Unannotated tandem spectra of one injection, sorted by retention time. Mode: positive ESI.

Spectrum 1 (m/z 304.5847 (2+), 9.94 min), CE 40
304.1951 7
304.2605 999
304.3438 9
305.2645 94

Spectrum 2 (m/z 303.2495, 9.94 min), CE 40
76.0619 206
76.0672 169
102.9105 57
131.1435 61
149.1341 58
216.0073 74
216.0351 446
216.0671 118
300.9483 123
303.2493 999

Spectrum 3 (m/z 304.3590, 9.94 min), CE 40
300.9475 999
300.9883 606

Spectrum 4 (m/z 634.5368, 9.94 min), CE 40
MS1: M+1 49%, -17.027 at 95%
90.9772 242
216.0066 221
216.0264 406
216.0463 311
226.9526 301
300.9651 515
304.2628 237
325.2587 191
342.2690 184
343.2713 196
352.2570 261
353.2662 999
370.2650 167
371.2657 211

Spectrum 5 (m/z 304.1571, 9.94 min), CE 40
218.0854 999
218.1106 649
300.9539 596

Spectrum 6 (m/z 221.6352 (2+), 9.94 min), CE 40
58.0659 999
67.0549 345
69.0706 108
81.0704 610
83.0860 72
90.9771 992
95.0860 730
96.0810 127
109.1015 433
123.1170 198
137.1327 81
138.0915 108
216.0116 77
218.0941 72

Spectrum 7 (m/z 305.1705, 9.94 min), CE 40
107.1010 239
215.9268 228
216.0005 999
216.0347 295
229.0532 234
287.2387 255
300.9586 445

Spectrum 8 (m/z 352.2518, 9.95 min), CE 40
56.9656 89
128.0022 35
318.2106 66
320.1963 186
320.2270 208
336.2213 137
338.2389 999
339.2432 89

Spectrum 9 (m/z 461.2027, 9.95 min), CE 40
90.9771 140
325.2111 999
326.2147 81
393.1986 72
461.2029 202

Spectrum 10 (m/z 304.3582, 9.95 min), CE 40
300.9338 417
300.9749 999

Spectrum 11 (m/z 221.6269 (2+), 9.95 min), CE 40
58.0659 999
67.0549 358
69.0703 78
81.0705 596
90.9772 833
95.0860 666
96.0810 128
109.1016 392
123.1173 168
137.1326 96
138.0912 127
148.0751 83
216.0097 91
218.0912 88

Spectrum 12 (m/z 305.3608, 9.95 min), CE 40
60.0689 165
160.1104 163
167.9577 157
215.9339 204
215.9624 225
215.9907 999
216.0257 471
216.0803 181
216.1608 220
300.9716 540

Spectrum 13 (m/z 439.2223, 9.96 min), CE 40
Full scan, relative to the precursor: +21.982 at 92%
57.0707 19
81.0704 13
90.9771 374
109.1023 12
158.9651 50
176.9921 85
214.2538 17
214.2726 12
214.7744 15
300.9494 36
304.2628 42
325.2115 115
337.2068 14
439.2235 999

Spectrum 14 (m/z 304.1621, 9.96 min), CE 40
214.0734 999
214.0995 649
300.9483 361

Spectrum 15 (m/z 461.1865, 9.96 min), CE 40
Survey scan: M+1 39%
90.9771 146
325.2112 999
326.2149 72
393.1988 64

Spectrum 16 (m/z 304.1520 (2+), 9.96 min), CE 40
216.0029 860
216.0410 999

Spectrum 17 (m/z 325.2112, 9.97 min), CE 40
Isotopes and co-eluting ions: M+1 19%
216.0764 16
216.1032 10
300.9526 6
325.2110 999

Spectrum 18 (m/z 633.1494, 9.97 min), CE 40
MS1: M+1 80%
300.9423 32
300.9835 31
303.2172 20
321.2256 87
323.2607 27
341.2719 37
342.2701 24
350.2540 45
351.2571 67
352.2534 32
368.2650 30
369.2675 35
370.2664 22
633.1501 999

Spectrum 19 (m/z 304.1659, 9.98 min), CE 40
300.9589 999

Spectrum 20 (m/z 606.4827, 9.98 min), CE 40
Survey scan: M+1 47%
284.8608 32
300.9551 126
325.2117 999
325.2560 44
325.7538 46
326.2144 105
326.2565 36
517.7739 31

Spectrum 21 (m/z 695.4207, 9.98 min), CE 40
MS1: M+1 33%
325.2111 999
326.2144 39
393.1990 43
627.4332 164

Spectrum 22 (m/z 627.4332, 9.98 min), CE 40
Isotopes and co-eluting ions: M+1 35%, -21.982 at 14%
325.2112 999
326.2150 47
627.4319 69

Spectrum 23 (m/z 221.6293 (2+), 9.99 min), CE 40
58.0659 999
67.0549 261
69.0704 86
81.0704 443
90.9771 378
95.0860 466
96.0810 125
109.1014 251
123.1170 153
137.1322 72
138.0910 130
162.1275 65
216.4633 65
218.0882 87

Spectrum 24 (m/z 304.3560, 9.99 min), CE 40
216.0018 928
216.0379 999
216.0657 333
300.9503 548
300.9852 354

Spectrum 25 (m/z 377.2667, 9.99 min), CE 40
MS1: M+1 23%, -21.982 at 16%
56.9653 8
57.0705 12
214.8868 7
214.9194 34
214.9481 6
265.0511 5
300.9570 13
319.1939 60
320.1974 7
321.1130 5
337.2049 42
351.2183 6
377.2642 999

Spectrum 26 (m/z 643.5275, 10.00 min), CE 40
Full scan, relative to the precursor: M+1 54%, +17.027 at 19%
300.9594 15
341.1853 38
643.5277 999

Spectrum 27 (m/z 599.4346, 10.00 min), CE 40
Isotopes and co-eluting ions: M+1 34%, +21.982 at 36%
56.9649 90
319.1942 999
337.2047 645
351.2201 49

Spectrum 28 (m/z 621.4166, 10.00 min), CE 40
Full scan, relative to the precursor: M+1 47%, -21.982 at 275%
69.0431 23
69.0479 24
300.9548 27
621.4133 999

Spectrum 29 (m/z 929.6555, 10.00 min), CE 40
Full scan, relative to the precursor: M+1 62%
213.7578 76
325.2114 999
627.4335 386
929.6572 184

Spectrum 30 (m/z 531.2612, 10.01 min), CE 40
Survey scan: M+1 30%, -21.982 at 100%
59.0265 25
59.0303 22
214.8398 11
214.8663 9
300.9660 6
515.2292 23
516.2388 7
531.2609 999

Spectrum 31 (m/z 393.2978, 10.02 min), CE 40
90.9771 49
325.2112 999
326.2149 112
393.2979 186

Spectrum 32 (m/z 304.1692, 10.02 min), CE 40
168.0434 329
184.9181 263
215.9754 242
216.0154 999
216.0511 578
300.9491 429

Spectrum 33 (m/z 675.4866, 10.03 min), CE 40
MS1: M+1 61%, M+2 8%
56.9648 208
71.9516 36
110.9757 53
319.1944 999
320.1979 65
321.2102 417
337.2049 749
338.2088 53
339.2208 648
340.2241 35
351.2201 87
353.2357 65
395.2473 246
675.4892 332

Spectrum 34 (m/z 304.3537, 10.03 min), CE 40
129.9981 340
283.8606 426
300.9470 999

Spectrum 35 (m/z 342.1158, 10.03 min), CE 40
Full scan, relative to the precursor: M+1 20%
57.0705 11
178.0634 6
283.2627 9
300.9732 8
342.1161 999

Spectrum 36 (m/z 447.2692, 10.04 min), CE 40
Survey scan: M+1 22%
73.0474 35
90.9771 380
188.0450 60
300.9783 34
313.2042 34
361.0243 32
379.2820 999
380.2849 92

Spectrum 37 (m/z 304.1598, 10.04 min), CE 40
93.1072 107
105.8809 112
170.1096 111
215.7557 999
300.9557 248

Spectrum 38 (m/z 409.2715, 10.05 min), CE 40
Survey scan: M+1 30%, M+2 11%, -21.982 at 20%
69.0703 9
81.0704 7
95.0855 11
107.0855 7
109.1010 11
121.1012 5
217.9124 12
217.9375 6
319.1943 7
325.2117 8
337.2042 8
341.1836 10
409.2697 999

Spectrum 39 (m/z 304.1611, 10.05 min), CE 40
94.1045 79
203.0804 81
214.7830 999
214.8095 200
233.0226 93
300.9589 334

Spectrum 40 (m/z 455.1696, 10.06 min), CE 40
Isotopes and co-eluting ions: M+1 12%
90.9771 999
124.9378 89
325.2116 629
326.2125 56
387.1819 642
388.1845 59
437.2044 145

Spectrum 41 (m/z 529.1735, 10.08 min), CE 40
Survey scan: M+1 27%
90.9773 235
124.9377 59
158.9641 51
198.9746 416
226.9514 48
300.9489 53
325.2115 999
326.2155 77
393.1990 238
437.2046 487
461.1875 299

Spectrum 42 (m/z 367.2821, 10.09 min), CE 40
56.9654 68
84.9603 361
299.1956 37
300.9663 74
303.2177 102
319.2141 57
321.2285 606
322.2293 84
335.1672 36
337.2250 87
338.2373 57
339.2400 786
340.2381 63
367.2822 999

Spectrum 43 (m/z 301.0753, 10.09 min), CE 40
245.0772 69
283.2818 98
301.0782 999

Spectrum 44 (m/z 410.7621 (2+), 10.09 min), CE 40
81.0706 116
86.0970 478
125.0001 169
163.0157 185
317.1790 132
319.1945 999
320.1982 161
337.2053 753
338.2075 119
339.2203 126
351.2211 102
502.3291 789
503.3333 190
504.3432 161

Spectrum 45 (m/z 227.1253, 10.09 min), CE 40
90.9769 999
158.9641 186
227.1217 61

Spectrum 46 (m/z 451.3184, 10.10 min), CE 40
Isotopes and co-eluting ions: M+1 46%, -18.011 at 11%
80.9484 67
90.9769 18
187.0753 7
267.2513 6
300.9403 17
300.9823 24
319.1958 7
325.2112 128
325.2509 11
326.2147 12
374.9157 6
407.2947 8
451.3184 999

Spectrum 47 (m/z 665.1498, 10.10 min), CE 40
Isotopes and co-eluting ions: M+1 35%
57.0709 75
60.0453 133
90.9772 448
158.9649 177
184.0741 85
217.0698 149
217.0951 355
226.9521 241
300.9522 112
300.9852 78
325.2115 999
331.7202 64
393.2002 221
461.1858 949

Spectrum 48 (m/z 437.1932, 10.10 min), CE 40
64.9779 7
69.0704 7
80.9487 11
90.9770 11
124.9370 15
135.0034 25
214.2451 13
251.0956 7
257.0602 6
300.9500 9
301.2108 14
303.1173 9
422.3016 28
437.1931 999

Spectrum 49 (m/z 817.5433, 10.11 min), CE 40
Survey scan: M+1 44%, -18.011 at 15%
95.0858 36
109.1008 31
124.9375 41
184.0734 129
214.0407 235
214.0667 193
295.8644 31
300.9783 68
361.2238 34
461.2068 129
463.2214 139
535.2927 63
537.3025 48
817.5454 999

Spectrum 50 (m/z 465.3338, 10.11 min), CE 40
71.0860 69
205.0487 60
300.9370 65
300.9780 211
319.1941 79
329.2432 84
337.2058 78
421.3087 107
429.2777 242
433.3531 203
447.2862 999
448.2905 154

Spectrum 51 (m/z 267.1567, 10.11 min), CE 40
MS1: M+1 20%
55.0548 37
57.0700 21
62.9822 25
67.0546 18
69.0703 35
70.0736 18
83.0857 25
93.0697 27
95.0857 37
97.1009 30
136.0611 28
216.7865 34
216.8212 27
267.1545 999

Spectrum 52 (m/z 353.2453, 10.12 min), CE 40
56.9656 216
80.9484 93
90.9772 144
216.1781 460
300.9786 81
321.2086 641
322.2139 83
326.2375 126
339.2189 999
340.2226 110

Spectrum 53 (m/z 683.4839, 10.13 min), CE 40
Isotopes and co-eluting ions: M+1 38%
60.0450 128
166.9622 186
300.9686 855
309.7379 112
310.7294 110
325.2134 236
460.3055 95
615.4988 999
616.5043 115
665.6264 163

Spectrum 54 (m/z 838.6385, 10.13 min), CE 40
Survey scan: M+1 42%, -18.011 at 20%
70.0636 22
86.0965 31
151.0692 21
184.0749 26
214.0699 358
250.1095 22
280.3348 20
300.9736 85
440.4331 20
500.3196 53
559.2886 25
838.6385 999

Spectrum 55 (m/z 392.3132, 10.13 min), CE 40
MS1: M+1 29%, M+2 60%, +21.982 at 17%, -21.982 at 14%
84.9602 107
90.9772 50
325.2114 999
344.2281 39
346.2417 233
362.2376 34
364.2521 316
365.2555 47
392.3139 805

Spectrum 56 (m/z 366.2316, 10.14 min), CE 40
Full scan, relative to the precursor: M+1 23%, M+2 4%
56.9655 79
84.9602 460
102.9707 31
318.2104 60
320.2264 199
321.2288 39
336.2207 113
338.2364 844
339.2396 110
352.2518 37
356.2473 30
366.2313 999

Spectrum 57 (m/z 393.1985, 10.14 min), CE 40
90.9787 49
214.0935 61
325.2114 999
326.2151 107
347.2457 32
365.2559 50

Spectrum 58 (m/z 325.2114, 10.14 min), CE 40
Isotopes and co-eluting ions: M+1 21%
215.2320 23
215.2575 15
325.2112 999

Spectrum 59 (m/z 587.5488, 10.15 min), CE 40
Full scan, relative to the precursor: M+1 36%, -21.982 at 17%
64.9781 9
81.0703 9
90.9771 6
95.0858 10
104.1071 16
300.9486 20
304.2596 8
305.2628 11
306.2660 8
325.2083 10
475.3157 10
519.3156 17
527.1989 11
587.5471 999

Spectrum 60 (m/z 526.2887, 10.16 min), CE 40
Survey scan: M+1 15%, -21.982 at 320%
62.9825 81
124.9377 355
167.9798 376
185.9907 54
213.9476 150
300.9623 41
465.2352 999
466.2393 64
526.2876 931

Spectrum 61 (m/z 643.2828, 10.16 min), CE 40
124.9374 88
286.9904 575
300.9738 189
463.2197 999
464.2253 84
643.2786 321

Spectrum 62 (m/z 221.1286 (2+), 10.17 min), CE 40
58.0659 169
90.9771 999
138.0913 49
213.9304 50
221.1288 864

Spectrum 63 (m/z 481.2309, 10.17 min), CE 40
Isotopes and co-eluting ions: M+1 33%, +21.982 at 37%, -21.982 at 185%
90.9770 44
124.9377 608
142.9481 141
198.9745 43
213.9153 34
217.9506 112
341.3040 95
463.2195 999
464.2225 39
481.2305 987

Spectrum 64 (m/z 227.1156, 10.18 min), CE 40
90.9770 999
158.9642 187

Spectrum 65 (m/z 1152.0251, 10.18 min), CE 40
300.9327 157
300.9807 552
559.5168 999
703.2321 106
711.8351 131
791.1159 105
1093.6669 105

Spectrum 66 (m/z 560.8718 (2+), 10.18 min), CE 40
90.9771 338
214.0786 999
288.9210 415

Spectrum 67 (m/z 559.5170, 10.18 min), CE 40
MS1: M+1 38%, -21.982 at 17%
62.1660 23
62.1701 19
300.9677 14
559.5174 999

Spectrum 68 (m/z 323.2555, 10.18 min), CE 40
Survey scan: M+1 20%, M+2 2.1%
59.8968 9
73.8996 10
89.9146 12
115.8623 11
134.9859 10
214.2192 181
300.9737 48
313.8725 10
323.2557 999

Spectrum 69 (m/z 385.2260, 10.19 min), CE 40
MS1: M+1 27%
56.9656 269
71.9527 49
84.9603 133
146.9961 40
216.2180 79
295.1947 225
313.2052 999
314.2084 92
327.2218 74
331.2159 299
339.2204 81
385.2262 532

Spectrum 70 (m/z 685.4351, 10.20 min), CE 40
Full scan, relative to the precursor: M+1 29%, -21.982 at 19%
68.0475 13
73.0473 49
91.0578 22
125.8373 13
219.2561 15
226.0452 16
300.9356 27
300.9765 67
418.9092 15
430.0912 26
597.3766 49
617.5016 19
685.4366 999

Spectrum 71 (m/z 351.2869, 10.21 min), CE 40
56.9656 188
71.9526 55
90.9772 172
97.9679 36
110.9758 61
282.9057 76
300.9699 35
319.1945 999
320.1975 116
337.2050 828
338.2077 65
338.2417 47
351.2897 239

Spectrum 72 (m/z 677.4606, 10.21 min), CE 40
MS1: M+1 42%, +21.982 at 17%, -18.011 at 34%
56.9654 27
86.0968 34
124.9996 43
147.0334 17
184.0739 129
185.0793 24
300.9423 64
300.9858 68
312.1024 20
313.2047 30
319.1936 151
337.2043 99
365.1936 79
677.4623 999

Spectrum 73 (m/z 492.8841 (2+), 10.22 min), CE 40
90.9771 709
158.9647 33
220.9347 515
226.9521 34
288.9221 999
300.9678 74
356.9092 81
413.3230 113
424.8965 41

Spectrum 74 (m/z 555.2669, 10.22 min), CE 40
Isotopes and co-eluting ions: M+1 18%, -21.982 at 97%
90.9772 80
124.9376 116
198.9744 999
216.9829 35
220.9339 37
288.9206 47
300.9403 30
300.9827 46
350.8906 42
418.8786 47
463.2194 988
464.2210 31
555.2649 850

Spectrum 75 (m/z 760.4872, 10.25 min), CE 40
60.0815 35
86.0969 200
124.9376 54
124.9999 169
184.0732 999
437.2039 130

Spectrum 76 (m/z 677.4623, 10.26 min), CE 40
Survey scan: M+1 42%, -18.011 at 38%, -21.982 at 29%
56.9654 39
131.0420 14
183.1624 15
184.0737 82
300.9749 112
313.2054 52
319.1949 225
331.2118 16
337.2053 169
351.2198 19
365.1930 74
375.2182 62
631.4625 25
677.4625 999

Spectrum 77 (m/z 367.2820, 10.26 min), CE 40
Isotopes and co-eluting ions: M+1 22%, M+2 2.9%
84.9598 5
215.0350 10
215.0526 7
300.9662 22
339.2429 6
367.2818 999

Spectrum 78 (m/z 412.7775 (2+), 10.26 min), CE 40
86.0970 426
97.0652 132
109.0654 136
125.0000 187
161.0296 128
163.0150 172
215.2516 161
301.1411 254
321.2104 743
322.2136 121
339.2208 999
340.2240 205
504.3450 765
505.3479 281

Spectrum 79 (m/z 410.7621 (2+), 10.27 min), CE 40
81.0705 152
86.0971 468
95.0860 128
125.0001 149
163.0156 179
216.1034 120
319.1947 999
320.1985 132
337.2053 723
339.2206 135
393.3549 143
502.3291 664
503.3335 167
504.3440 158

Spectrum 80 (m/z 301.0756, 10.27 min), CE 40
213.9156 108
213.9420 130
245.0785 67
283.2828 68
284.2839 19
301.0782 999

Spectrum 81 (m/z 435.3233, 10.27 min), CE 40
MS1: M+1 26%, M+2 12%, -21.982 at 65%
90.9771 122
141.0150 14
214.2485 16
253.8239 17
299.1945 79
300.9535 34
367.2813 164
368.2879 24
435.3219 999

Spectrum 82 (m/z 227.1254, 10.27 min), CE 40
90.9770 999
158.9642 182
227.1249 43

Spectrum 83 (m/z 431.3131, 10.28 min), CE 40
90.9771 999
158.9642 393
226.9516 963
227.9550 37
431.3129 308

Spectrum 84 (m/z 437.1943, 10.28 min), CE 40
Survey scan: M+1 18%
64.9778 8
81.0703 7
90.9770 71
124.9374 7
158.9648 10
238.7527 7
300.9547 47
301.1715 8
301.2113 158
302.2117 9
303.1168 9
369.1978 32
437.1917 999

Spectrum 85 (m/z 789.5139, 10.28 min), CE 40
60.0815 42
86.0970 237
87.1003 59
125.0000 204
184.0735 999
185.0770 254
186.0780 140

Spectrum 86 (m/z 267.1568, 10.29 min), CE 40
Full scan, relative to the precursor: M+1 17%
62.9823 14
136.0616 40
170.1175 15
215.2718 188
267.1554 999

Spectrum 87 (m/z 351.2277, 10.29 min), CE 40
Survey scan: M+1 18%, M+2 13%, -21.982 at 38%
56.9656 39
90.9771 58
97.9674 7
110.9752 13
128.9860 8
215.8176 52
220.9343 11
282.9041 25
300.9567 10
319.1948 223
320.1968 26
337.2051 176
338.2039 8
351.2265 999

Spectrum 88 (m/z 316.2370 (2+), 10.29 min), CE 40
56.9655 232
57.0707 258
67.0551 120
71.0862 165
81.0705 157
95.0860 193
149.0123 95
197.1194 205
217.2353 164
313.2054 237
316.2331 999
319.1941 611
320.1965 109
337.2054 412

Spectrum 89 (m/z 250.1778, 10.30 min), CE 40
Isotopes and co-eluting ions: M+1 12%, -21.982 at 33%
54.0445 10
76.8798 9
101.0375 10
175.8436 9
215.8150 22
215.8400 94
250.1777 999

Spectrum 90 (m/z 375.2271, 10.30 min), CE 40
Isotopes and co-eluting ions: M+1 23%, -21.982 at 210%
73.0475 16
90.9772 35
91.0578 14
279.2195 27
297.2266 30
300.9571 60
315.2383 207
329.1791 19
329.2516 17
333.2484 310
334.2534 32
347.2644 43
361.0256 34
375.2279 999

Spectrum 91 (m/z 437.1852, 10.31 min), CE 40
90.9771 359
158.9644 33
214.0438 39
214.0700 41
301.2112 999
302.2149 51
369.1984 194
437.1916 721

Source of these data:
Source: Triticum aestivum
Mass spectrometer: Thermo Q Exactive HF-X Orbitrap
Extract: 80% methanol
Material: grain
Strain: Zhoumai 22
Method: positive polarity, C18
Sample: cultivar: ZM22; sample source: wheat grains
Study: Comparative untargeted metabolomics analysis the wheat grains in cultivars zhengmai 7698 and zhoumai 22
